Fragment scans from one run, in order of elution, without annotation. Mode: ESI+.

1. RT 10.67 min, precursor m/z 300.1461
Peak m/z, RelativeIntensity %
111.1063, 1
118.9873, 1
119.8424, 1
119.9139, 1
133.8568, 1
240.0910, 1
268.2654, 3
300.1459, 100

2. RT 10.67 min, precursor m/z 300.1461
Peak m/z, RelativeIntensity %
85.0136, 4
199.2369, 8
207.1787, 9
258.0764, 9
265.2465, 5
268.3167, 68
282.2977, 100
283.2003, 54

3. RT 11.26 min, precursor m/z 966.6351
Peak m/z, RelativeIntensity %
437.1282, 19
574.2403, 46
575.5343, 37
687.1151, 43
705.4030, 40
841.0148, 25
863.3951, 100
865.0388, 25
879.6404, 75
881.2391, 79
885.4456, 58
904.5267, 33
948.7736, 27
949.8567, 33

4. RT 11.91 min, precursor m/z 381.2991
Peak m/z, RelativeIntensity %
380.3516, 100
380.4422, 1
381.1867, 1
381.2631, 1
381.3002, 37
381.3509, 27

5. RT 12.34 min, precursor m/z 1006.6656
Peak m/z, RelativeIntensity %
543.4252, 12
599.4170, 24
652.3991, 10
653.3605, 28
709.2587, 52
731.6528, 20
747.4678, 10
762.4415, 9
763.9267, 16
765.1457, 100
803.5558, 22
820.3291, 15
820.9385, 22
821.5602, 97

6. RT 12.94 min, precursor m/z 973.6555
Peak m/z, RelativeIntensity %
352.3193, 61
433.3476, 54
463.3795, 61
513.5637, 42
555.5240, 100
617.3438, 95
635.5254, 28
809.5789, 35
852.4645, 72
902.8565, 36
927.7424, 34
929.2767, 31
945.5287, 42
956.6013, 29

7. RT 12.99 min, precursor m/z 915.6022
Peak m/z, RelativeIntensity %
255.3194, 44
431.4902, 100
445.8632, 46
521.4531, 51
561.3373, 75
625.5901, 45
639.2733, 51
684.0261, 98
830.6716, 45
833.4193, 52
839.6235, 98
855.5752, 78
870.2003, 62
884.2808, 50

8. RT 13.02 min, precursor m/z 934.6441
Peak m/z, RelativeIntensity %
527.6578, 17
692.8602, 39
693.5584, 19
731.5342, 48
748.1003, 36
749.4354, 100
787.5856, 29
804.8256, 38
816.6680, 16
843.8235, 19
852.6248, 18
876.5649, 20
899.7871, 18
925.6706, 16

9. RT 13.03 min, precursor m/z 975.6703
Peak m/z, RelativeIntensity %
449.1736, 58
502.4750, 28
697.6925, 35
731.7388, 58
740.0733, 55
813.3258, 23
891.0057, 32
892.4558, 31
893.5251, 100
901.7932, 34
904.5668, 23
917.7812, 29
944.9786, 70
953.2411, 21

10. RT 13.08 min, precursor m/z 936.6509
Peak m/z, RelativeIntensity %
259.1573, 8
638.5615, 17
639.3683, 15
659.5779, 12
660.4741, 15
692.9757, 16
694.4103, 29
695.3461, 17
733.3912, 22
750.1974, 100
751.2782, 78
851.6158, 55
901.5479, 20
936.6517, 77

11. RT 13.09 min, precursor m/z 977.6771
Peak m/z, RelativeIntensity %
339.2982, 17
631.6100, 39
639.4391, 21
677.5696, 18
685.3708, 100
837.1371, 23
859.3259, 27
862.1539, 19
894.4885, 24
895.3880, 58
914.5306, 33
932.3148, 26
947.7284, 62
959.9517, 24

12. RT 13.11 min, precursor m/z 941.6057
Peak m/z, RelativeIntensity %
631.5369, 5
632.5573, 11
661.5489, 39
662.5358, 100
663.5430, 34

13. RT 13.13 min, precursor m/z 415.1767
Peak m/z, RelativeIntensity %
107.0263, 52
119.1314, 11
149.0933, 11
159.0683, 55
171.1520, 6
189.1754, 7
201.0804, 27
213.1027, 15
219.0741, 47
231.1493, 34
249.0942, 64
267.1475, 12
309.1185, 100
397.3409, 8

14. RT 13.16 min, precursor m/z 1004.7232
Peak m/z, RelativeIntensity %
509.3986, 56
527.4341, 51
619.8663, 26
636.0779, 31
639.6850, 32
748.9099, 34
778.5443, 42
846.8309, 38
860.9070, 38
922.2051, 57
936.1205, 38
948.5338, 47
951.7472, 34
970.1952, 100

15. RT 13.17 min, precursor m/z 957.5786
Peak m/z, RelativeIntensity %
517.3296, 63
569.4990, 49
605.7481, 36
649.5186, 48
679.4715, 38
695.3892, 33
696.5369, 64
844.6984, 34
872.8732, 76
875.1747, 31
901.0092, 65
901.6454, 100
921.9916, 42
925.6808, 43

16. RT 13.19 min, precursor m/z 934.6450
Peak m/z, RelativeIntensity %
527.4436, 13
637.3492, 5
675.5391, 12
692.0793, 9
693.3180, 45
731.6221, 47
746.9121, 8
748.3227, 25
749.3775, 100
787.6031, 15
804.8624, 14
805.5779, 13
843.7050, 11
899.7287, 21

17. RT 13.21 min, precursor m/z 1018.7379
Peak m/z, RelativeIntensity %
259.2153, 70
435.2781, 100
602.9142, 43
652.5674, 41
663.5306, 39
693.5455, 36
695.5326, 65
726.2898, 49
829.5941, 74
873.8234, 36
933.3939, 61
937.5280, 71
955.7354, 97
960.1131, 93

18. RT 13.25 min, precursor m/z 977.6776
Peak m/z, RelativeIntensity %
534.3157, 14
623.3046, 18
647.5445, 22
685.6328, 32
717.5953, 15
861.8589, 24
883.4175, 18
895.1500, 13
909.5775, 20
915.3700, 18
917.6092, 100
939.7367, 20
955.2507, 23
959.6654, 45

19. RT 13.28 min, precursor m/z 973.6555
Peak m/z, RelativeIntensity %
463.3479, 23
561.6767, 24
653.6516, 54
718.3744, 36
753.1893, 24
819.6838, 37
833.1494, 36
855.6951, 30
875.5320, 36
892.2061, 22
913.7518, 100
917.5977, 36
942.1188, 24
955.7167, 50

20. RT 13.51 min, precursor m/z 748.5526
Peak m/z, RelativeIntensity %
183.9975, 63
476.2795, 21
494.3127, 47
504.3179, 50
522.3151, 100
729.8566, 4
730.6174, 17

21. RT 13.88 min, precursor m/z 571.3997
Peak m/z, RelativeIntensity %
203.0126, 57
273.3259, 27
313.2390, 38
372.2636, 28
496.9758, 36
509.4900, 25
511.5515, 28
513.1227, 27
529.3500, 29
552.9062, 42
553.7081, 90
554.5334, 100
556.3755, 29
563.0952, 38

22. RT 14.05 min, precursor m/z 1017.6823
Peak m/z, RelativeIntensity %
296.1692, 95
447.1823, 39
559.2978, 38
604.8948, 60
853.2943, 71
872.1074, 56
881.7797, 31
887.6840, 41
901.1041, 53
932.4515, 58
939.5287, 42
943.7323, 100
974.5602, 36
1000.1235, 45

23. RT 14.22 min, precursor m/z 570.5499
Peak m/z, RelativeIntensity %
123.1100, 8
135.0879, 11
137.1579, 8
144.1368, 5
149.1206, 9
151.1640, 6
163.0866, 6
207.2393, 14
225.1639, 45
272.2960, 100
328.2371, 16
371.2227, 10
496.5382, 19
553.2794, 48

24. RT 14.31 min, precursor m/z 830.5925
Peak m/z, RelativeIntensity %
561.4883, 54
570.6630, 64
623.5352, 30
645.7385, 100
731.4053, 30
743.3948, 25
748.6881, 45
762.6359, 24
767.9763, 25
771.7075, 35
773.3688, 28
795.9023, 41
812.8222, 27
813.6811, 52

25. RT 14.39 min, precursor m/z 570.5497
Peak m/z, RelativeIntensity %
121.1317, 7
123.1419, 6
135.1626, 10
137.1160, 4
151.1979, 6
225.1824, 44
254.2516, 21
271.3304, 5
272.3023, 100
328.3129, 14
371.2784, 8
496.5790, 9
552.6031, 10
553.3922, 13

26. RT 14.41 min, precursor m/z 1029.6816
Peak m/z, RelativeIntensity %
565.0621, 21
593.1604, 29
681.4048, 34
799.4977, 27
827.5400, 29
867.5099, 23
880.5083, 57
889.9671, 24
947.7245, 43
961.4990, 20
969.5110, 100
971.6801, 31
999.1257, 58
1007.1778, 25

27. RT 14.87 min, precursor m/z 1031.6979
Peak m/z, RelativeIntensity %
363.3895, 16
405.0239, 10
753.2800, 19
761.6041, 11
899.7627, 10
913.4373, 14
949.8809, 59
957.7734, 14
971.4628, 100
982.2672, 12
987.7117, 15
995.5031, 21
1014.0358, 24
1017.0048, 42

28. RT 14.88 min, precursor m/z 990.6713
Peak m/z, RelativeIntensity %
471.2623, 34
527.3116, 15
563.2467, 7
583.3766, 33
635.5202, 9
636.1851, 14
637.2081, 100
691.8910, 9
692.7612, 26
693.4203, 41
731.5079, 5
748.1521, 7
749.0987, 30
805.2311, 8

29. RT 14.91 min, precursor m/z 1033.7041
Peak m/z, RelativeIntensity %
467.4194, 28
691.1172, 60
743.4440, 37
759.5054, 43
854.5074, 38
870.7512, 37
879.5540, 56
894.1068, 42
915.6361, 72
948.6840, 63
955.9559, 33
973.6482, 100
975.6277, 30
1015.8658, 41

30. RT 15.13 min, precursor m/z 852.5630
Peak m/z, RelativeIntensity %
184.0742, 100
242.1085, 6
286.9926, 29
324.7385, 6
431.9078, 6
448.3191, 6
491.3471, 6
514.2245, 6
516.1821, 6
520.1932, 6
523.2788, 8
636.7543, 6
765.4465, 12
819.7347, 7

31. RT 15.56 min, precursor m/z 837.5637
Peak m/z, RelativeIntensity %
651.5465, 18
652.5400, 100
777.9648, 4

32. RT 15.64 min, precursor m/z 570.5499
Peak m/z, RelativeIntensity %
121.0891, 5
123.1563, 5
135.1320, 9
137.1292, 4
149.1035, 6
163.2110, 5
225.1594, 48
254.2931, 22
272.2971, 100
328.3481, 12
496.5629, 10
514.5997, 4
553.4227, 6
570.5438, 6

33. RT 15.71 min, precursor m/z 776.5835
Peak m/z, RelativeIntensity %
183.9792, 36
504.3570, 45
522.2990, 100
717.4491, 8
758.6297, 4

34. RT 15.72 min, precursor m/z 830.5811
Peak m/z, RelativeIntensity %
184.0501, 9
529.1868, 10
570.6236, 26
571.4029, 19
645.5465, 39
712.7391, 10
743.5577, 100
744.4833, 18
753.3890, 7
770.7124, 16
771.6746, 32
803.7581, 10
812.5656, 53
813.3610, 25

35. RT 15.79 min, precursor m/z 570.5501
Peak m/z, RelativeIntensity %
121.0357, 6
123.0987, 4
135.0653, 9
137.0868, 5
149.0496, 6
207.1887, 6
225.1756, 46
254.2909, 18
271.3036, 4
272.3093, 100

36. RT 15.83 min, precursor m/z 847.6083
Peak m/z, RelativeIntensity %
283.0846, 81
283.9351, 52
285.2381, 63
459.4332, 76
506.3016, 41
509.4119, 63
564.5748, 30
585.6851, 34
587.5677, 57
746.4579, 32
788.5518, 66
789.6506, 100
809.7336, 26
829.8062, 85

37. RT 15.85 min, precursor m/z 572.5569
Peak m/z, RelativeIntensity %
123.0619, 8
135.1222, 11
136.1242, 8
137.1267, 9
150.1544, 8
225.1685, 39
226.1944, 38
254.3014, 19
255.2946, 16
272.3087, 69
273.2686, 100
274.2817, 34
329.3458, 13
497.6029, 11

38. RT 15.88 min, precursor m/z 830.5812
Peak m/z, RelativeIntensity %
184.1383, 6
475.2796, 6
570.7250, 24
575.6108, 10
645.5892, 23
743.5032, 100
744.6028, 6
749.3629, 9
756.5571, 6
771.6169, 18
772.6746, 55
780.7415, 7
811.9663, 7
812.8276, 25

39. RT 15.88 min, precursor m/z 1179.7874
Peak m/z, RelativeIntensity %
825.3910, 23
841.8474, 38
875.6511, 25
880.5778, 40
893.5152, 48
914.6388, 33
918.6185, 30
1046.8352, 100
1094.7218, 37
1107.9701, 28
1119.6624, 29
1142.3052, 24
1147.4686, 30
1161.1885, 24

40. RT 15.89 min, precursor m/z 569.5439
Peak m/z, RelativeIntensity %
121.0003, 7
123.1247, 7
135.0758, 9
225.1875, 48
271.2752, 100
326.7030, 5
495.6523, 12
551.3663, 7

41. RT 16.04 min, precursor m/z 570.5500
Peak m/z, RelativeIntensity %
121.0577, 6
123.0281, 6
135.1092, 9
137.0638, 5
149.1402, 7
163.1550, 4
225.1466, 48
254.2456, 20
271.3294, 6
272.2604, 100
328.3029, 12
496.5774, 13

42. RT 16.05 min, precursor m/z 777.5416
Peak m/z, RelativeIntensity %
120.9667, 13
184.0745, 5
207.9992, 100
570.5500, 30
592.5321, 10

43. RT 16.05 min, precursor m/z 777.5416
Peak m/z, RelativeIntensity %
207.9359, 100
461.3401, 4
570.5650, 70
592.5743, 32
610.6266, 4
679.6268, 25
689.9735, 8
690.5800, 75
717.5604, 10
718.5147, 7

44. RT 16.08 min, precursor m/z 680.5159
Peak m/z, RelativeIntensity %
184.0743, 100
185.0780, 27
186.0787, 13

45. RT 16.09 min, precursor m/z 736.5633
Peak m/z, RelativeIntensity %
184.0087, 6
339.3083, 5
594.8517, 7
595.5235, 100
677.5361, 5
678.5950, 16
718.6818, 19
719.7467, 5

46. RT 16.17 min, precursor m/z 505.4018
Peak m/z, RelativeIntensity %
266.3165, 17
313.7762, 23
336.3233, 25
360.9666, 36
417.1272, 20
429.3236, 16
445.4303, 17
446.1851, 16
447.4137, 38
469.5580, 32
470.6604, 23
487.5222, 53
488.3596, 100
497.0246, 41

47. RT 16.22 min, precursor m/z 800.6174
Peak m/z, RelativeIntensity %
146.9826, 41
184.0739, 12
459.2491, 5
460.2552, 9
461.2583, 10
470.2673, 5
595.4757, 19
617.4570, 100
712.4921, 27
713.4959, 37
741.4482, 20

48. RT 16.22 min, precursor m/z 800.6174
Peak m/z, RelativeIntensity %
459.2930, 5
460.2850, 9
461.2184, 7
617.5519, 14
712.5519, 27
713.5505, 19
740.4083, 10
741.4755, 100

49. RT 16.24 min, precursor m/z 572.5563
Peak m/z, RelativeIntensity %
135.0835, 13
136.1360, 8
149.1087, 8
225.2036, 47
226.1959, 46
254.3086, 19
255.2963, 21
272.3087, 89
273.3064, 100
274.2827, 15
328.3209, 11
329.3784, 14
497.5927, 17
498.5603, 8

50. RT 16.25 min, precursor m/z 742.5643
Peak m/z, RelativeIntensity %
184.0129, 100
390.4711, 9
412.2282, 5
570.6461, 11
581.5562, 5
601.6407, 16
618.5525, 61
619.6269, 6
682.9595, 5
683.6430, 28
685.7859, 5
686.9142, 9
724.6886, 12
725.6002, 5

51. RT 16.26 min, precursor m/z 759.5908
Peak m/z, RelativeIntensity %
223.9517, 34
276.2642, 47
282.1915, 72
310.9182, 42
427.3871, 33
463.5417, 67
587.7162, 51
610.6036, 38
618.6590, 54
635.5244, 43
701.5544, 100
704.2922, 32
716.7291, 29
723.7183, 44

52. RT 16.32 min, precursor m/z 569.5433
Peak m/z, RelativeIntensity %
121.1221, 5
135.0960, 9
149.0793, 10
163.1382, 6
207.2095, 7
225.1996, 50
271.2928, 100
327.3891, 9
495.5786, 12

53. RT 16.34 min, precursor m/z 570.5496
Peak m/z, RelativeIntensity %
121.1394, 5
123.1204, 7
135.0597, 11
149.0676, 7
225.1556, 53
226.1955, 12
254.3170, 18
272.3264, 100
273.3309, 40
328.3863, 13
329.3827, 6
497.5841, 8

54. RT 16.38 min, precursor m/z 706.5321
Peak m/z, RelativeIntensity %
184.0742, 100
185.0778, 29
186.0785, 12

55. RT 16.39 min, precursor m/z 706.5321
Peak m/z, RelativeIntensity %
184.0073, 100
185.0064, 32
186.0071, 12

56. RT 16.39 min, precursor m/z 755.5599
Peak m/z, RelativeIntensity %
184.0743, 100
185.0772, 13
570.5491, 41

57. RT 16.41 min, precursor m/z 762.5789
Peak m/z, RelativeIntensity %
184.0956, 34
476.4288, 10
550.3597, 19
563.5585, 25
575.4706, 9
577.5027, 58
591.7648, 6
621.5704, 100
701.6741, 11
702.5167, 9
703.7547, 12
704.6948, 35
744.5326, 11
762.5875, 13

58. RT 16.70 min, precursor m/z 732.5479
Peak m/z, RelativeIntensity %
184.0196, 100
184.9787, 27
186.0115, 11

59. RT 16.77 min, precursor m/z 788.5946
Peak m/z, RelativeIntensity %
184.0643, 31
577.5771, 21
601.6703, 14
602.6005, 18
603.6224, 69
626.0536, 10
647.6410, 35
683.5139, 11
728.5228, 28
729.5332, 42
730.5916, 100
769.6172, 12
770.4966, 23
771.6069, 19

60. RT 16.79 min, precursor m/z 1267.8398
Peak m/z, RelativeIntensity %
641.2191, 16
931.7590, 30
985.5973, 8
1041.6615, 21
1097.6759, 100
1152.7191, 11
1153.9725, 20
1175.9648, 15
1207.6876, 10
1208.6093, 14
1209.5652, 19
1212.0037, 26
1235.8018, 9
1249.8081, 8

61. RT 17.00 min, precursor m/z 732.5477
Peak m/z, RelativeIntensity %
184.0503, 100
185.0693, 27
186.0730, 11

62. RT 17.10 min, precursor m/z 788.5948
Peak m/z, RelativeIntensity %
184.0741, 100
234.2522, 4
251.1622, 4
265.2557, 4
304.7833, 4
340.7180, 6
341.9438, 4
507.5657, 4
542.2952, 5
603.5359, 10
622.0729, 4
633.3614, 4
644.5703, 4
741.1813, 4

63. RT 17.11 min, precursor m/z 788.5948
Peak m/z, RelativeIntensity %
184.0255, 9
603.5770, 100
647.5385, 26
729.4720, 6
730.6063, 27
732.5012, 5

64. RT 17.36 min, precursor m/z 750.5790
Peak m/z, RelativeIntensity %
184.0982, 100
392.4250, 10
429.2809, 6
437.2723, 7
473.5763, 8
565.6019, 47
567.6299, 12
577.6917, 10
609.5338, 96
627.7896, 6
691.4775, 23
692.6249, 30
707.5315, 7
732.6066, 22

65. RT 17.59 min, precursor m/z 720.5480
Peak m/z, RelativeIntensity %
184.0743, 100
185.0779, 26
186.0787, 12
720.5465, 11

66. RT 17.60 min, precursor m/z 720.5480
Peak m/z, RelativeIntensity %
184.0114, 100
185.0218, 25
186.0562, 9
596.5060, 6

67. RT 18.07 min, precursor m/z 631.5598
Peak m/z, RelativeIntensity %
145.0918, 18
163.1831, 25
175.1107, 15
267.2706, 21
268.2708, 20
271.2853, 17
272.3262, 20
289.2539, 28
290.2777, 26
342.3664, 17
345.3101, 66
346.3180, 100
347.3155, 15
556.6046, 26

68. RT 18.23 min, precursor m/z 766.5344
Peak m/z, RelativeIntensity %
184.0429, 7
583.5217, 20
623.5656, 8
624.6825, 17
625.5922, 100
707.5011, 92
749.5860, 7

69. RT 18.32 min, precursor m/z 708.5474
Peak m/z, RelativeIntensity %
184.0742, 100
185.0778, 27
186.0786, 12

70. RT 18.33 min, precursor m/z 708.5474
Peak m/z, RelativeIntensity %
184.0585, 100
185.0291, 30
186.0255, 13

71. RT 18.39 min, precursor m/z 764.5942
Peak m/z, RelativeIntensity %
104.1076, 22
184.0743, 100
339.2913, 8
623.5051, 14

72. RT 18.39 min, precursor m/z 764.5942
Peak m/z, RelativeIntensity %
184.1368, 7
579.6420, 4
623.5256, 100
706.6056, 33
746.6653, 20

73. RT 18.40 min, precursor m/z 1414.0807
Peak m/z, RelativeIntensity %
706.5902, 69
707.5663, 100
708.5762, 55
720.5761, 10
721.5948, 13
722.6283, 8
890.6616, 6
891.7010, 4
1354.8730, 7

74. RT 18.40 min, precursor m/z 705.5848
Peak m/z, RelativeIntensity %
184.0741, 100
185.0775, 27
186.0787, 10

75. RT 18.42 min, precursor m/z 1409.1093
Peak m/z, RelativeIntensity %
703.5947, 58
706.5641, 78
720.6303, 8
889.5381, 100

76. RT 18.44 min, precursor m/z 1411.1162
Peak m/z, RelativeIntensity %
703.5109, 31
704.6207, 65
705.6628, 33
706.5397, 40
707.5599, 83
708.5504, 42
720.9193, 5
721.7260, 11
722.6523, 8
889.0612, 9
889.7579, 50
890.6357, 100
891.5991, 74

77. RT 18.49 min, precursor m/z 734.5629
Peak m/z, RelativeIntensity %
184.0622, 100
185.0646, 29
186.0498, 13

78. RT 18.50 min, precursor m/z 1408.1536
Peak m/z, RelativeIntensity %
686.7316, 5
703.5743, 49
704.6165, 100
705.6631, 39
886.7189, 25
887.7068, 52
888.6866, 43

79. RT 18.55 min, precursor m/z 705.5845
Peak m/z, RelativeIntensity %
184.0744, 100
185.0780, 28
186.0788, 13

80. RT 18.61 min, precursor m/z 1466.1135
Peak m/z, RelativeIntensity %
732.5449, 56
733.5814, 100
734.5572, 46
746.5936, 8
747.5751, 14
748.5774, 6
916.6346, 6
1407.2638, 7

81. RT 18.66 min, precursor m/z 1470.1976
Peak m/z, RelativeIntensity %
732.5825, 87
733.5972, 75
738.6172, 73
739.6709, 53
746.5217, 8
747.6496, 9
915.6255, 100
916.7164, 93

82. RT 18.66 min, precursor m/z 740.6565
Peak m/z, RelativeIntensity %
184.0743, 100
185.0779, 25
186.0787, 10

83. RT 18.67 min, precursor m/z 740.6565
Peak m/z, RelativeIntensity %
184.0707, 100
185.0665, 28
186.0657, 10
599.5543, 7
722.7232, 16

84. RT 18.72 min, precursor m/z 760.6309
Peak m/z, RelativeIntensity %
146.9826, 9
184.0743, 100
185.0778, 22
186.0787, 8
577.5659, 62
701.5589, 22

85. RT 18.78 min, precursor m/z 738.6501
Peak m/z, RelativeIntensity %
184.0780, 100
185.0579, 13
721.7270, 15

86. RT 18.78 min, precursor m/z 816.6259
Peak m/z, RelativeIntensity %
631.6622, 11
675.5396, 13
756.6954, 5
758.5789, 100

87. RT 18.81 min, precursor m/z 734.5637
Peak m/z, RelativeIntensity %
184.0613, 100
185.0883, 23
186.0826, 12
482.4734, 7

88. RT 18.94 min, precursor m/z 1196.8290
Peak m/z, RelativeIntensity %
219.1754, 59
220.1789, 28
563.2303, 71
564.2336, 100
565.2366, 48
619.2935, 36
620.2968, 63
621.3004, 34
676.3597, 65
677.3619, 47
731.4199, 29
732.4224, 73
733.4251, 58
901.6138, 33

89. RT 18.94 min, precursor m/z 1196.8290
Peak m/z, RelativeIntensity %
675.3734, 31
676.3986, 44
729.4198, 65
730.3406, 55
731.4117, 57
732.4505, 66
785.2259, 80
786.2546, 100
787.3237, 31
841.1640, 87
842.3478, 97
843.4500, 26
897.4205, 37
898.4057, 47

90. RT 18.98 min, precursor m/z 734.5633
Peak m/z, RelativeIntensity %
184.0612, 100
185.0682, 27
186.0935, 10

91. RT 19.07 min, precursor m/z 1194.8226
Peak m/z, RelativeIntensity %
563.2844, 23
619.3135, 27
675.3801, 46
727.7169, 8
729.1514, 70
731.4565, 62
785.0479, 92
787.4926, 13
841.0543, 100
843.6008, 11
896.0946, 10
897.2522, 39
899.6194, 12
953.4505, 9

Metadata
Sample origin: Homo sapiens
Instrument: LTQ Orbitrap Velos
This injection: treatment: viral protein orf7a plasmid; time: 48 h; material: cells; strain: HEK293T
Project: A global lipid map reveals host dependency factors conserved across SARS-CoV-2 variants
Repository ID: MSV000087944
